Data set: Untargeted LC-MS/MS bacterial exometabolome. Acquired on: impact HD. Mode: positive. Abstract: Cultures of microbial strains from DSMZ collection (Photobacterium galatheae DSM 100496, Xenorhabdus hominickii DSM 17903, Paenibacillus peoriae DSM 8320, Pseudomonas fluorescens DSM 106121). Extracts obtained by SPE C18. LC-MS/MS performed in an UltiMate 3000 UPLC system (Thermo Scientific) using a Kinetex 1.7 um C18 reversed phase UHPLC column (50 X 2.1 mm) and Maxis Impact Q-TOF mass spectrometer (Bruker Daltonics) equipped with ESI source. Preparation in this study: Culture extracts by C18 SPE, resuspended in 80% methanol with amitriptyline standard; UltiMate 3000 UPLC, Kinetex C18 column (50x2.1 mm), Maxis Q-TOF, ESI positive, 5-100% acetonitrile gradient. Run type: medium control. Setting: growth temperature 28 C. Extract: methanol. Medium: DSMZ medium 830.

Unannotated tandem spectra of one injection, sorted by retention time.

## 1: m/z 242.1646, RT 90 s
strong (>30%): 225.135 200.991 197.138 152.110 141.067 113.066 84.034
medium (5-30%): 242.163 226.139 200.957 185.965 182.980 180.106 170.078 169.066 167.955 156.995 152.973 143.949 142.071 141.968 134.961 129.064 120.041 116.947 114.002 112.994 112.034 110.031 102.924 98.931 96.035 86.049 85.038 84.993
weak (<5%): 83.998

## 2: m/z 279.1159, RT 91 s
strong (>30%): 152.974 136.039 134.960 120.042 116.946 116.030 98.932
medium (5-30%): 194.989 188.041 176.976 146.025 137.042 121.046 120.016 119.010 118.025 110.030 103.011 91.009 86.051 84.032
weak (<5%): 260.129 232.127 214.996 205.073 192.068 177.072 176.063 166.025 159.060 158.965 155.050 153.978 148.989 144.046 92.011

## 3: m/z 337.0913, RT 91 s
strong (>30%): 215.960 197.948 101.906
medium (5-30%): 337.087 292.969 257.953 216.967 212.984 196.969 194.974 179.933 175.089 166.058 155.947 152.976 137.934 134.960 129.064 120.040 119.922 116.946 98.932
weak (<5%): 311.086 275.971 258.973 240.112 217.958 200.932 199.941 190.929 176.958 173.964 150.936 136.044 112.043 70.012

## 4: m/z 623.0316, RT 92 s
strong (>30%): 623.032 540.003 477.985
medium (5-30%): 559.020 558.014 541.006 475.988 455.980 415.964 413.967 393.961 351.948 331.940 289.926
weak (<5%): 457.976 291.922

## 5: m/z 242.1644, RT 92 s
strong (>30%): 225.136 200.991 197.137 185.964 152.110 141.067 113.067 84.033
medium (5-30%): 226.140 184.957 182.980 180.111 175.092 170.074 169.064 167.951 158.992 158.974 156.993 152.975 138.978 136.992 134.960 130.027 129.063 120.041 118.979 116.946 114.003 113.038 112.992 112.035 110.030 98.931 86.050 84.993

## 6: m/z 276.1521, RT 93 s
strong (>30%): 259.124 231.127 186.100 175.057 152.973 150.935 136.040 134.959 132.923 120.041 116.945 98.931 91.009 84.033
medium (5-30%): 260.127 232.128 214.098 209.958 203.058 194.989 191.945 187.103 176.978 176.059 168.947 168.059 148.992 147.058 130.027 129.063 121.045 119.009 116.030 112.995 112.035 110.031

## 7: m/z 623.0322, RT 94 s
strong (>30%): 623.033 540.003
medium (5-30%): 558.014 541.005 477.984 475.988 455.980 415.965 413.966 393.960 351.950 331.941
weak (<5%): 478.987 457.978 289.926

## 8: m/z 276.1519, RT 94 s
strong (>30%): 259.124 231.125 186.098 175.056 152.973 150.936 136.039 134.960 132.921 120.041 116.946 98.931 91.009 84.033
medium (5-30%): 276.152 260.127 232.130 214.095 212.988 209.961 194.988 191.944 176.977 176.060 168.950 168.056 147.057 146.024 130.027 129.065 119.010 116.028 112.993 112.033 110.029 86.049

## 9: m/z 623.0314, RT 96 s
strong (>30%): 623.032 540.003
medium (5-30%): 558.015 541.005 477.982 475.988 455.979 415.963 413.968 393.961 331.939
weak (<5%): 478.983 457.976 351.950 289.925

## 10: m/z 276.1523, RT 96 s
strong (>30%): 259.126 186.099 175.056 152.973 150.935 136.039 134.960 132.921 120.041 116.946 98.931 91.008
medium (5-30%): 276.151 260.128 231.127 214.097 212.985 209.957 204.063 194.974 191.945 184.081 176.976 168.951 167.942 147.056 130.027 129.066 121.043 119.034 119.010 116.030 112.994 112.035 110.029 84.034

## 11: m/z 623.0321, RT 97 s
strong (>30%): 623.032 558.013 540.003 477.984
medium (5-30%): 541.005 475.986 455.981 415.965 413.968 393.961 351.948 331.940
weak (<5%): 559.017 478.984 457.978 353.943 333.936 291.923 289.927

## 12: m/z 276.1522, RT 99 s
strong (>30%): 259.125 175.056 152.973 150.934 134.960 129.064 120.040 116.945 98.931 91.008
medium (5-30%): 231.125 209.956 204.067 203.056 194.986 191.944 186.099 176.976 176.957 168.947 167.940 149.928 136.039 132.921 130.031 119.009 116.030 115.964 112.994 112.039 110.031 84.034 70.013
weak (<5%): 191.061 173.955 119.036

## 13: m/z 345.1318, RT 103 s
strong (>30%): 136.039
medium (5-30%): 137.042 119.009 91.008
weak (<5%): 182.051 165.022 163.043 162.023 147.009 129.064 120.012 118.026 104.992

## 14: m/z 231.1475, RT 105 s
strong (>30%): 150.934 116.030 86.050
medium (5-30%): 210.945 191.946 168.950 166.951 148.938 132.922 129.065 110.028 87.053 84.035 72.032 70.015
weak (<5%): 209.957 195.919 192.933 177.909 173.871 170.925 167.938 146.941 142.918 136.896 134.958 134.021 118.043 117.034 98.933 98.054 95.023 88.909 72.887 70.907 69.017

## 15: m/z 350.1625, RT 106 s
strong (>30%): 173.099
medium (5-30%): 329.085 249.106 210.946 201.097 174.102 150.025 129.066 128.069 101.027 72.030
weak (<5%): 327.047 311.068 213.921 192.934 170.029 166.950 165.905 159.058 155.084 152.975 148.935 136.040 134.959 132.995 132.044 120.039 115.046 112.071 112.032 110.056 110.030 104.010 98.931 83.997 74.011

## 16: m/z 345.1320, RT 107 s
strong (>30%): 136.039
medium (5-30%): 137.042 119.009 91.009
weak (<5%): 182.052 165.023 163.044 162.023 147.010 107.008 104.990

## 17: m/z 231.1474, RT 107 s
strong (>30%): 150.935 116.030 86.049
medium (5-30%): 210.947 192.933 168.948 167.939 166.950 148.938 132.922 130.926 90.902 87.051 72.030 70.014
weak (<5%): 215.000 209.957 195.920 174.035 164.956 156.071 155.047 149.928 146.948 129.062 122.085 118.045 117.034 114.072 110.031 98.933 91.011 84.035 78.973 72.886 69.019

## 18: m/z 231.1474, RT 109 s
strong (>30%): 132.921 116.030 86.049 70.014
medium (5-30%): 210.947 195.917 192.935 191.942 168.949 166.952 150.933 148.938 134.966 130.924 130.030 108.914 98.931 90.902 87.053 84.032 83.994 72.031
weak (<5%): 204.919 167.938 158.061 146.942 131.030 129.064 122.019 119.051 117.037 116.943 115.966 110.028 105.026 74.881

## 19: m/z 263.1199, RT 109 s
strong (>30%): 200.990 70.014
medium (5-30%): 200.957 185.965 182.978 180.999 167.952 162.987 158.974 156.996 134.959 120.041 110.030 102.924 98.931 86.049 84.033 71.018
weak (<5%): 263.121 214.995 196.988 195.061 158.055 153.979 150.933 150.027 148.041 138.980 138.955 132.997 129.063 123.020 120.937 116.949 98.017 83.998

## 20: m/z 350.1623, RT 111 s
strong (>30%): 173.098
medium (5-30%): 174.102 150.024 129.066 128.069 101.028 72.030
weak (<5%): 329.089 327.049 311.083 249.104 210.947 201.097 192.936 155.084 152.973 138.053 136.039 134.960 132.995 116.946 112.071 112.034 110.055 104.011 98.931 83.996 74.010

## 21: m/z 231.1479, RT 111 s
strong (>30%): 150.935 116.031 86.049
medium (5-30%): 168.950 166.951 148.938 132.921 118.044 117.035 90.902 84.034 72.030 70.014
weak (<5%): 210.943 204.928 195.920 180.936 175.914 170.035 168.932 167.941 155.046 142.918 134.959 130.024 129.065 122.934 120.040 108.914 87.054 71.018

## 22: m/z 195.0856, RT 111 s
strong (>30%): 195.085 150.935 132.921 98.016
medium (5-30%): 173.957 168.948 155.941 148.938 142.919 116.945 108.917 99.019 90.901 88.922 72.887 70.907 70.014
weak (<5%): 152.976 151.937 151.088 139.034 138.028 134.961 133.921 130.928 130.023 129.957 126.930 124.073 120.040 118.886 117.975 111.943 98.931 86.907 84.033

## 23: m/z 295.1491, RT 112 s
strong (>30%): 236.963 212.985 194.972 165.023 150.934 136.039 134.960 116.945 98.931 86.049
medium (5-30%): 214.994 210.950 209.959 205.064 195.087 192.946 191.942 182.053 176.958 173.933 166.950 166.029 152.972 147.008 132.921 132.043 130.027 129.064 123.003 120.042 112.046 110.030 104.992 87.055 84.032 69.018

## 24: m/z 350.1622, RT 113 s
strong (>30%): 173.098
medium (5-30%): 174.102 150.025 129.065 128.069 101.027 72.030
weak (<5%): 329.087 327.050 311.076 283.058 249.104 210.948 201.097 155.084 152.974 136.039 134.960 132.994 116.944 112.071 112.035 110.055 104.010 102.012 98.931 84.033 74.010

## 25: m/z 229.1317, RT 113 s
strong (>30%): 116.031 86.049
medium (5-30%): 141.066 129.066 110.030 84.034 70.014
weak (<5%): 187.971 169.064 159.061 145.947 113.065 110.056 98.936 96.035 87.052 69.017

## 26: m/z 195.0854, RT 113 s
strong (>30%): 195.086 150.935 132.921 98.016
medium (5-30%): 173.955 168.949 148.941 138.030 99.020 98.932 90.902 72.886 70.014
weak (<5%): 169.954 165.071 155.941 154.041 152.974 151.933 149.933 142.918 134.960 130.924 129.958 123.003 120.043 116.945 111.945 110.030 108.917 100.899 88.921 88.905 84.032 79.999 70.907

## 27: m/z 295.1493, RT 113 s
strong (>30%): 212.986 209.958 194.972 191.945 152.972 150.934 136.039 134.960 132.922 116.946 98.931 86.049
medium (5-30%): 236.961 234.968 233.065 214.999 210.946 197.074 192.946 182.048 176.959 173.930 168.947 167.939 166.025 165.024 147.007 142.919 129.070 123.005 120.039 119.009 110.030 84.032 70.014 69.017

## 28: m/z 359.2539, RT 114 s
strong (>30%): 183.121 129.065 84.034
medium (5-30%): 317.092 293.087 285.101 246.166 228.149 224.039 200.152 163.043 147.042 138.092 130.066 104.991 101.064 86.048
weak (<5%): 359.249 292.972 275.068 240.082 233.079 214.996 211.129 206.032 197.139 197.066 185.135 175.088 147.078 139.056 130.027 127.049 111.048 100.937 72.030

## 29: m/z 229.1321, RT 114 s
strong (>30%): 116.030 86.049
medium (5-30%): 186.908 129.064 84.033 72.030 70.014
weak (<5%): 168.928 147.937 145.934 144.027 141.065 130.026 117.036 116.946 112.034 110.030 87.052 69.018

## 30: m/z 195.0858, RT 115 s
strong (>30%): 195.087 150.934 132.921 98.016
medium (5-30%): 173.957 168.948 148.939 142.919 138.029 134.958 129.956 116.945 108.918 99.019 90.902 88.921 72.885 70.908 70.014
weak (<5%): 166.951 155.941 154.039 152.935 151.938 151.090 149.075 130.925 121.043 120.042 111.944 110.030 107.008 103.012 100.900 84.033 71.015

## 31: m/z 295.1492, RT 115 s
strong (>30%): 236.962 212.986 194.973 191.945 176.959 152.974 150.934 136.039 134.960 132.921 116.946 98.931 86.049
medium (5-30%): 237.965 234.935 214.996 210.951 209.956 192.941 182.053 178.972 173.928 168.948 167.938 165.022 149.926 139.048 137.041 123.005 120.041 119.008 110.029 104.994 90.899 87.053 84.034

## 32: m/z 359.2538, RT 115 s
strong (>30%): 129.065 84.034
medium (5-30%): 317.096 305.083 200.150 183.121 163.042 138.091 130.066 112.036 86.051 72.030
weak (<5%): 292.965 285.102 275.072 244.109 242.050 229.133 228.150 210.135 209.067 207.063 206.020 175.086 167.050 167.013 155.044 139.051 132.066 130.029 127.051 111.051 110.029 104.990 101.067 85.038

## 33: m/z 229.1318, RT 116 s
strong (>30%): 116.030 86.049 70.014
medium (5-30%): 150.935 134.960 129.065 117.034 116.946 113.067 110.029 87.052 84.034 74.883 72.030
weak (<5%): 216.012 215.002 203.913 181.072 169.065 168.943 146.941 141.066 122.035

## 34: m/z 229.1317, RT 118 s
strong (>30%): 116.030 86.049 72.030
medium (5-30%): 150.936 129.065 117.035 70.014
weak (<5%): 183.088 162.998 152.968 145.929 132.981 132.067 130.070 120.042 112.009 110.029 84.032 69.019

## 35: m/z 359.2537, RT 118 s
strong (>30%): 129.064 84.033
medium (5-30%): 317.094 228.150 210.135 197.138 183.121 167.053 163.047 138.091 136.042 130.067 110.029 104.990 86.050 72.030
weak (<5%): 359.258 342.230 292.968 275.071 234.046 231.147 226.095 224.035 211.119 188.964 184.125 171.045 159.045 141.066 130.010 111.048 102.046 101.065 99.048 85.039

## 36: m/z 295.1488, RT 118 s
strong (>30%): 212.985 209.956 194.972 176.961 152.974 150.935 136.039 134.959 116.946 98.932 86.049
medium (5-30%): 285.041 247.087 236.960 218.951 202.062 195.979 192.948 191.946 182.052 168.946 167.940 167.056 165.024 147.013 140.928 132.920 123.005 120.041 119.011 110.053 110.029 90.903 84.034 70.015 67.005

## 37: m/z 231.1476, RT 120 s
strong (>30%): 116.030 86.049 72.030
medium (5-30%): 168.948 166.952 150.935 148.939 132.921 132.064 117.034 87.052 70.015 69.018
weak (<5%): 210.950 195.920 188.939 185.137 177.928 167.944 163.943 160.054 149.926 147.930 146.942 133.913 130.029 129.063 126.053 110.033 98.932 95.040 90.902 84.032 73.033 72.887 70.906

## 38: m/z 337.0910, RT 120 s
strong (>30%): 215.961 197.947 101.905
medium (5-30%): 337.091 292.969 275.970 274.954 263.122 250.947 245.073 233.047 217.957 212.989 201.948 200.932 198.963 194.972 179.933 176.960 159.081 159.061 155.951 152.973 144.046 137.933 136.041 134.961 129.064 120.041 119.921 116.946 98.932 84.032
weak (<5%): 275.096 216.958 214.980

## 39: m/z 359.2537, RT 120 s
strong (>30%): 183.121 129.065 84.034
medium (5-30%): 359.253 317.091 231.147 228.148 210.134 200.152 175.088 163.043 155.118 139.051 138.091 130.069 112.036 104.991 101.063 86.049
weak (<5%): 293.088 292.964 277.029 275.073 244.105 211.120 197.138 181.069 159.064 158.064 136.039 130.051 127.050 112.074 102.048 85.035 72.031

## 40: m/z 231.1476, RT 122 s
strong (>30%): 116.030 86.050 72.030
medium (5-30%): 150.936 132.922 132.065 73.034 70.014
weak (<5%): 210.946 205.959 195.919 192.934 168.946 167.940 166.952 148.939 147.077 134.961 130.027 129.063 120.040 117.034 110.030 108.916 98.931 90.900 88.904 87.053 84.033 72.886 71.017
